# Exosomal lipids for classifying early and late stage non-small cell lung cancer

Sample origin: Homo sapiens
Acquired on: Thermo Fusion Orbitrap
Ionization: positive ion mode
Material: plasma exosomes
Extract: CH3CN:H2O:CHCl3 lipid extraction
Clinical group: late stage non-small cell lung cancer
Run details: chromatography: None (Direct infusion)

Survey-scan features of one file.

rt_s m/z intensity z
386 560.328 1.1e5 -
386 901.725 1.1e5 -
386 277.216 1.0e5 -
391 569.461 3.3e5 -
391 908.776 1.1e5 -
391 722.527 1.0e5 -
391 394.199 9.9e4 -
391 286.201 9.7e4 -
391 670.510 8.5e4 -
396 368.425 3.5e5 -
396 538.431 7.6e4 -
402 978.659 4.9e5 -
412 640.895 1.3e5 -
412 321.315 1.0e5 -
412 465.218 9.6e4 -
412 709.136 8.3e4 -
423 372.105 1.1e5 -
423 781.555 9.9e4 -
423 336.175 8.8e4 -
434 556.860 1.5e5 -
434 670.641 9.1e4 -
439 173.449 4.0e5 -
439 468.247 1.2e5 -
439 673.581 9.5e4 -
450 624.847 1.4e5 -
450 797.742 9.9e4 -
450 270.978 7.8e4 -
461 261.185 1.3e5 -
461 389.256 9.7e4 -
466 316.212 1.2e7 -
466 476.249 9.2e4 -
477 173.449 1.8e5 -
477 853.805 1.0e5 -
482 874.786 2.0e6 -
482 792.605 1.1e6 1
482 978.658 4.7e5 -
482 881.757 3.3e5 -
482 503.275 3.0e5 -
482 812.616 3.0e5 -
482 417.218 2.5e5 -
482 828.590 1.7e5 -
482 769.540 1.7e5 -
482 389.256 1.5e5 -
482 684.203 1.4e5 -
482 619.353 1.3e5 -
482 404.264 1.3e5 -
482 394.754 1.3e5 -
482 388.342 1.3e5 -
482 895.715 1.3e5 -
482 474.287 1.2e5 -
482 458.348 1.1e5 -
482 788.500 1.1e5 -
482 202.107 1.1e5 -
482 465.218 1.0e5 -
488 738.647 1.1e5 -
488 487.365 1.1e5 -
488 518.404 9.9e4 -
488 420.885 9.6e4 -
488 930.848 9.6e4 -
499 376.815 9.5e4 -
504 696.577 1.0e5 -
504 195.138 9.5e4 -
525 428.254 2.1e5 -
531 604.370 6.6e5 -
531 906.848 1.2e5 -
531 180.138 1.2e5 -
536 316.212 1.4e7 -
542 475.294 1.2e5 -
542 499.807 1.2e5 -
542 287.277 1.1e5 -
547 750.559 3.2e6 -
547 792.606 1.9e6 1
547 934.632 6.4e5 -
547 601.397 4.5e5 -
547 932.726 3.8e5 1
547 569.460 3.5e5 -
547 812.616 3.0e5 -
547 389.257 2.2e5 -
547 369.199 1.8e5 -
547 788.500 1.6e5 -
547 679.482 1.5e5 -
547 810.557 1.4e5 -
547 485.388 1.4e5 -
547 336.175 1.4e5 -
547 573.440 1.4e5 -
547 568.367 1.4e5 -
547 773.443 1.3e5 -
547 518.404 1.2e5 -
547 340.285 1.2e5 -
552 874.786 2.0e6 -
552 784.585 7.5e5 -
552 406.785 1.3e5 -
552 828.590 1.3e5 -
552 781.555 1.3e5 -
552 677.685 1.2e5 -
552 347.226 1.1e5 -
552 670.641 1.0e5 -
558 824.770 2.5e5 -
558 167.070 1.9e5 -
558 468.247 1.8e5 -
558 854.729 1.6e5 -
558 412.767 1.3e5 -
558 487.365 1.0e5 -
574 261.185 1.1e5 -
595 468.247 1.5e5 -
606 465.218 9.9e4 -
612 356.069 1.0e5 -
